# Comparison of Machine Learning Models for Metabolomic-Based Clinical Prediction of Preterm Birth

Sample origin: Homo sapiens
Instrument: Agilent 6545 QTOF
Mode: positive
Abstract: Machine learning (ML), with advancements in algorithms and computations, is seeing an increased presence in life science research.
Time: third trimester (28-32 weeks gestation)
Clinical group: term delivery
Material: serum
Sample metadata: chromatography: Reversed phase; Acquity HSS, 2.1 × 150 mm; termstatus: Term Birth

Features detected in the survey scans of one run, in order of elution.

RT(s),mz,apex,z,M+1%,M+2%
592,311.197,1.7e3,1,19,-
592,379.207,1.4e3,-,-,-
592,532.360,1.4e3,2,35,-
592,315.230,9.7e2,-,-,-
592,534.336,4.6e3,1,19,-
593,586.307,1.2e3,1,27,-
593,673.422,1.0e3,-,-,-
593,140.067,2.9e3,-,-,-
593,508.337,1.2e3,-,-,-
594,297.146,1.3e3,-,-,-
594,515.312,1.2e3,2,46,-
594,603.296,1.1e3,-,-,-
594,580.290,1.2e3,-,-,-
594,240.098,7.9e2,-,-,-
594,510.346,1.4e3,2,37,-
594,501.332,8.0e2,-,-,-
595,339.213,2.2e3,1,14,-
595,271.187,1.4e3,-,-,-
595,434.225,4.9e3,1,19,-
596,132.003,1.7e3,-,-,-
596,373.237,1.2e3,-,-,-
596,512.323,5.7e3,2,51,-
596,651.409,1.5e3,2,71,-
596,509.845,2.6e3,-,-,-
596,718.529,1.2e3,1,35,-
596,365.192,7.9e2,-,-,-
597,723.485,5.5e3,1,29,7
597,568.335,1.7e3,1,33,-
597,546.354,5.2e3,1,27,7
597,315.193,1.3e3,1,28,-
597,317.207,9.0e2,-,-,-
598,292.654,1.4e3,2,32,-
598,310.155,2.6e3,1,25,24
598,280.190,1.4e3,1,24,-
598,648.931,7.9e2,2,88,-
598,484.382,7.4e2,-,-,-
598,489.338,3.7e3,-,-,-
599,161.096,1.3e3,-,-,-
599,206.101,1.1e3,-,-,-
599,147.030,1.1e3,-,-,-
599,393.157,8.1e2,-,-,-
599,299.160,3.4e3,1,17,-
599,185.588,2.0e3,2,27,-
599,84.960,1.6e3,-,-,-
599,249.182,1.5e3,-,-,-
599,629.898,1.5e3,-,-,-
599,194.594,1.3e3,2,33,-
599,294.205,1.2e3,-,-,-
599,209.117,1.1e3,-,-,-
599,141.958,1.0e3,-,-,-
599,237.112,7.9e2,-,-,-
599,570.354,2.3e3,1,35,-
599,370.257,1.9e3,1,24,-
599,157.084,1.1e3,-,-,-
599,215.106,1.1e3,2,32,-
599,592.335,8.9e2,1,36,-
600,269.137,8.4e2,-,-,-
600,363.156,8.1e2,-,-,-
600,142.976,9.8e2,-,-,-
600,487.832,2.8e3,2,52,-
601,626.918,1.2e3,2,69,-
601,629.396,2.3e3,1,26,-
601,357.199,9.2e2,-,-,-
601,479.319,8.7e2,-,-,-
602,476.273,4.9e3,1,19,-
602,269.208,2.3e3,-,-,-
602,277.215,1.5e3,-,-,-
602,176.095,9.8e2,-,-,-
602,246.623,3.0e3,-,-,-
602,101.950,1.2e3,-,-,-
602,295.225,1.0e3,-,-,-
602,351.181,1.0e3,-,-,-
602,608.386,7.8e2,-,-,-
602,604.905,1.5e3,-,-,-
602,491.313,1.1e3,-,-,-
603,313.234,1.1e3,-,-,-
603,331.187,3.1e3,1,17,-
603,607.383,3.0e3,2,63,-
603,257.150,1.0e3,-,-,-
603,465.819,2.7e3,2,47,-
603,327.192,1.7e3,1,21,-
603,674.502,1.0e3,-,-,-
603,235.167,1.0e3,-,-,-
603,504.307,8.9e2,-,-,-
604,329.207,1.5e3,1,25,-
604,124.087,1.1e3,-,-,-
604,505.310,1.0e3,-,-,-
604,457.305,8.0e2,2,53,-
604,539.317,3.0e3,-,-,-
604,140.067,2.7e3,-,-,-
604,467.259,2.2e3,1,21,-
604,603.297,2.7e3,-,-,-
604,605.407,9.5e2,-,-,-
605,830.549,1.7e3,1,37,-
605,808.473,8.1e2,2,96,-
605,535.293,7.6e2,-,-,-
605,799.979,1.2e3,2,85,-
605,597.279,9.8e2,-,-,-
606,298.144,2.2e3,-,-,-
606,523.297,1.7e3,-,-,-
606,296.145,1.7e3,2,35,-
606,295.643,1.6e3,-,-,-
606,459.246,1.1e3,1,25,-
606,595.255,1.0e3,-,-,-
606,275.633,8.8e2,-,-,-
606,356.526,8.6e2,3,56,-
606,297.146,5.0e3,-,-,-
606,526.301,2.1e3,2,45,-
606,276.633,1.9e3,-,-,-
606,534.292,1.8e3,-,-,-
606,522.795,1.5e3,-,-,-
606,796.971,1.4e3,2,73,-
606,913.604,1.3e3,1,54,-
606,771.964,1.1e3,2,88,-
606,269.643,1.0e3,-,-,-
606,524.298,3.7e3,2,54,-
607,280.170,9.5e2,-,-,-
607,523.799,8.7e2,-,-,-
607,580.290,2.9e3,1,25,12
607,297.647,1.6e3,-,-,-
607,591.260,8.0e2,-,-,-
607,787.986,1.1e3,2,83,-
607,298.645,8.0e2,2,53,-
608,540.318,3.8e3,2,52,-
608,790.993,2.5e3,2,84,-
608,292.654,4.7e3,2,34,-
608,301.640,8.5e2,2,41,-
608,480.306,1.0e3,-,-,-
608,586.373,9.1e2,-,-,-
608,214.216,9.1e2,-,-,-
609,445.311,1.2e3,-,-,-
610,298.177,4.5e3,1,18,-
610,267.171,5.4e3,-,-,-
610,585.370,3.1e3,2,59,-
610,309.181,2.8e3,1,19,-
610,98.984,2.1e3,-,-,-
611,582.892,1.6e3,2,63,-
612,869.578,1.5e3,-,-,-
612,435.293,8.1e2,-,-,-
612,630.476,1.0e3,-,-,-
612,444.307,1.2e3,2,40,-
613,446.284,5.8e3,2,48,-
613,635.432,5.7e3,1,28,-
613,563.859,2.5e3,-,-,-
613,475.959,7.4e2,3,70,-
613,443.806,2.4e3,-,-,-
613,561.381,1.4e3,2,39,-
613,447.286,8.3e2,-,-,-
614,280.654,4.0e3,2,33,-
614,321.239,8.2e2,-,-,-
615,560.879,2.3e3,-,-,-
615,319.223,1.9e3,1,21,-
615,563.357,4.6e3,1,22,-
616,677.952,7.7e2,-,-,-
617,422.294,1.0e3,2,31,-
617,461.283,8.0e2,-,-,-
617,825.552,2.0e3,-,-,-
617,570.353,8.1e2,1,42,-
617,424.772,2.4e3,-,-,-
617,680.431,1.1e3,-,-,-
617,68.993,8.7e2,-,-,-
618,541.341,5.8e3,-,-,-
618,538.866,2.7e3,2,57,-
618,91.007,1.3e3,-,-,-
618,243.135,1.3e3,-,-,-
618,125.986,2.6e3,-,-,-
618,431.314,8.8e2,-,-,-
618,424.271,5.6e3,1,13,-
618,204.138,2.8e3,1,12,-
618,293.207,1.8e3,-,-,-
618,680.932,9.0e2,-,-,-
618,826.555,7.6e2,-,-,-
619,372.273,2.4e3,1,24,-
619,421.793,1.9e3,-,-,-
619,281.210,1.5e3,1,25,-
619,371.179,1.1e3,-,-,-
619,253.142,8.8e2,-,-,-
619,541.843,3.0e3,2,36,-
619,203.599,2.1e3,2,22,-
619,344.239,1.2e3,-,-,-
619,665.440,9.5e2,-,-,-
620,658.417,1.7e3,2,82,-
620,502.288,3.6e3,1,21,-
620,263.197,8.9e2,-,-,-
621,591.406,3.5e3,1,32,-
621,259.630,2.9e3,2,29,-
621,331.223,1.1e3,-,-,-
621,530.352,7.5e2,-,-,-
621,621.415,1.4e3,1,30,-
621,178.088,1.3e3,2,32,-
621,655.939,1.0e3,-,-,-
622,438.296,2.8e3,1,18,-
622,572.434,8.4e2,-,-,-
622,333.166,7.9e2,-,-,-
622,656.441,7.4e2,-,-,-
623,331.187,4.9e3,1,17,-
623,194.593,3.5e3,2,24,-
623,577.391,2.2e3,1,24,-
623,519.832,2.9e3,2,37,-
623,516.853,2.5e3,-,-,-
623,249.184,1.5e3,-,-,-
623,399.174,1.1e3,-,-,-
624,402.759,1.3e3,-,-,-
624,528.408,1.3e3,1,28,-
624,776.571,8.1e2,-,-,-
624,533.364,3.7e3,1,24,-
624,285.152,1.7e3,-,-,-
624,434.753,1.1e3,2,47,-
625,548.378,4.7e3,1,25,-
625,531.351,3.3e3,1,31,-
625,575.315,8.6e2,-,-,-
625,569.300,8.2e2,-,-,-
625,519.331,5.2e3,-,-,-
625,290.639,1.9e3,-,-,-
625,513.340,1.3e3,1,29,-
625,288.640,1.2e3,-,-,-
625,285.203,1.2e3,-,-,-
625,489.338,5.3e3,1,24,-
625,612.323,3.4e3,1,27,-
625,484.382,1.9e3,1,24,-
625,576.408,1.2e3,-,-,-
625,550.314,1.1e3,2,70,-
625,542.336,1.0e3,2,34,-
625,288.138,9.2e2,-,-,-
626,289.640,4.2e3,2,36,-
626,517.354,1.4e3,-,-,-
626,805.008,9.6e2,2,81,-
626,560.308,8.4e2,1,44,-
626,623.296,7.7e2,-,-,-
626,781.526,3.1e3,1,34,-
626,482.359,2.9e3,1,20,-
626,636.404,2.1e3,-,-,-
626,629.312,2.1e3,1,28,-
626,504.341,2.0e3,1,33,-
626,104.106,4.6e3,-,-,-
626,606.305,1.6e3,-,-,-
626,633.926,1.3e3,2,69,-
626,502.325,1.3e3,1,35,-
626,247.226,1.0e3,-,-,-
627,140.068,3.3e3,-,-,-
627,402.258,2.5e3,-,-,-
627,440.356,1.6e3,1,21,-
627,480.343,2.3e3,-,-,-
627,396.330,1.2e3,1,26,-
627,291.252,1.0e3,-,-,-
627,508.337,9.7e2,-,-,-
628,329.208,1.3e3,-,-,-
628,308.278,1.1e3,-,-,-
628,533.148,1.1e3,-,-,-
628,636.905,1.5e3,-,-,-
628,352.304,1.2e3,-,-,-
629,545.377,1.5e3,1,32,-
629,486.326,8.6e2,-,-,-
629,309.181,7.5e2,-,-,-
630,476.320,3.8e3,1,24,-
630,459.294,2.2e3,1,25,-
630,249.124,1.4e3,2,32,-
630,575.332,5.8e3,1,30,7
630,203.106,2.8e3,1,15,-
630,277.179,2.7e3,1,20,-
630,300.089,1.3e3,-,-,-
630,418.739,1.3e3,2,43,-
630,612.415,9.4e2,-,-,-
631,57.069,1.7e3,-,-,-
631,178.580,1.1e3,-,-,-
631,367.147,1.1e3,-,-,-
631,318.062,1.1e3,-,-,-
631,175.111,8.9e2,-,-,-
631,199.093,2.7e3,2,22,-
631,259.063,1.3e3,-,-,-
631,331.223,1.1e3,-,-,-
631,361.130,7.9e2,-,-,-
631,615.394,7.6e2,-,-,-
631,614.391,2.9e3,2,63,-
632,497.819,3.2e3,-,-,-
632,494.840,3.1e3,2,52,-
632,547.379,1.9e3,-,-,-
633,611.913,1.5e3,-,-,-
633,140.951,1.5e3,-,-,-
633,732.544,7.9e2,1,44,-
633,498.321,1.1e3,-,-,-
634,737.500,3.8e3,1,30,-
634,380.244,8.7e2,-,-,-
636,415.301,7.5e2,-,-,-
636,84.960,1.5e3,-,-,-
636,589.900,1.9e3,-,-,-
637,592.879,2.0e3,-,-,-
637,709.450,7.4e2,2,79,-
637,472.827,3.0e3,2,48,-
638,592.378,3.9e3,1,22,-
638,365.134,2.4e3,-,-,-
638,317.207,1.5e3,1,27,-
638,361.233,1.0e3,-,-,-
639,399.198,1.8e3,1,28,-
639,101.950,1.1e3,-,-,-
639,69.994,4.8e3,-,-,-
639,590.401,1.3e3,2,37,-
639,236.164,5.5e3,1,15,-
639,464.311,1.8e3,1,24,-
639,199.093,1.1e3,2,29,-
639,480.630,7.3e2,3,77,-
640,421.231,4.5e3,1,16,-
640,399.249,1.4e3,-,-,-
640,178.580,2.7e3,2,21,-
640,262.143,1.1e3,-,-,-
640,277.179,3.7e3,1,17,-
641,687.438,9.7e2,-,-,-
642,693.474,2.8e3,1,33,-
642,283.223,2.2e3,1,21,-
643,311.197,1.6e3,-,-,-
643,465.280,9.1e2,-,-,-
644,567.887,2.2e3,2,61,-
644,570.364,4.3e3,1,20,-
644,371.275,1.1e3,-,-,-
644,451.315,1.0e3,-,-,-
644,157.083,1.3e3,-,-,-
645,570.866,2.3e3,2,38,-
645,454.294,7.8e2,-,-,-
646,450.814,2.2e3,1,16,-
646,327.249,1.5e3,-,-,-
646,665.425,1.4e3,-,-,-
646,883.594,8.4e2,-,-,-
646,354.262,7.4e2,-,-,-
647,453.292,5.3e3,2,41,-
647,508.374,1.4e3,1,30,-
647,138.980,7.3e2,-,-,-
648,662.947,9.5e2,-,-,-
648,548.353,4.8e3,-,-,-
648,545.874,2.5e3,2,50,-
648,335.124,9.2e2,-,-,-
649,281.171,1.7e3,-,-,-
649,567.348,1.1e3,1,37,-
649,665.926,1.1e3,-,-,-
651,548.853,2.5e3,2,35,-
651,295.166,8.1e2,-,-,-
652,409.197,2.3e3,1,21,-
653,431.278,3.4e3,2,48,-
653,379.186,4.7e3,1,23,-
653,643.412,1.9e3,2,68,-
653,649.447,1.7e3,1,34,-
653,428.800,1.2e3,2,52,-
653,142.976,1.0e3,-,-,-
654,524.362,1.4e3,-,-,-
655,354.263,1.4e3,-,-,-
655,527.341,8.1e2,-,-,-
655,389.264,7.8e2,-,-,-
655,567.348,7.6e2,1,41,-
655,839.568,1.3e3,-,-,-
655,326.231,9.5e2,-,-,-
656,339.156,3.2e3,1,18,38
656,140.068,1.5e3,-,-,-
656,309.205,1.3e3,-,-,-
656,319.223,1.3e3,-,-,-
656,465.244,9.2e2,-,-,-
656,695.396,8.4e2,-,-,-
656,640.934,1.2e3,2,63,-
656,369.127,1.1e3,-,-,-
656,313.212,9.4e2,-,-,-
656,239.131,7.3e2,-,-,-
657,315.228,1.2e3,1,23,-
657,523.861,2.6e3,-,-,-
658,579.291,4.7e3,1,30,6
658,526.339,4.1e3,-,-,-
658,324.216,2.5e3,1,24,-
659,411.092,1.9e3,1,27,17
659,526.840,2.4e3,-,-,-
659,621.900,1.4e3,2,42,-
659,618.921,1.3e3,2,61,-
661,621.398,2.1e3,-,-,-
662,795.541,1.3e3,-,-,-
662,379.187,5.2e3,1,20,-
662,309.205,9.7e2,-,-,-
662,354.262,8.7e2,-,-,-
663,124.964,1.1e3,-,-,-
663,353.207,1.5e3,-,-,-
663,501.847,2.2e3,-,-,-
664,409.265,1.8e3,2,42,-
664,547.378,9.0e2,1,33,-
664,504.326,4.0e3,2,51,-
664,503.353,1.6e3,-,-,-
665,599.385,2.2e3,2,59,-
666,459.327,2.6e3,1,26,-
666,327.229,1.4e3,1,23,-
666,502.349,1.2e3,-,-,-
666,331.222,1.1e3,-,-,-
666,605.421,8.2e2,1,36,-
666,597.410,8.4e2,2,43,-
667,415.301,4.1e3,1,22,-
668,297.239,1.3e3,-,-,-
668,166.070,9.0e2,-,-,-
668,371.276,5.5e3,1,19,-
668,70.991,1.9e3,-,-,-
668,186.583,2.1e3,2,21,-
668,596.908,1.3e3,-,-,-
670,91.504,3.6e3,-,-,-
672,479.834,1.6e3,-,-,-
672,482.314,3.6e3,2,51,-
673,575.396,9.9e2,2,37,-
673,361.176,1.5e3,-,-,-
673,751.515,1.3e3,-,-,-
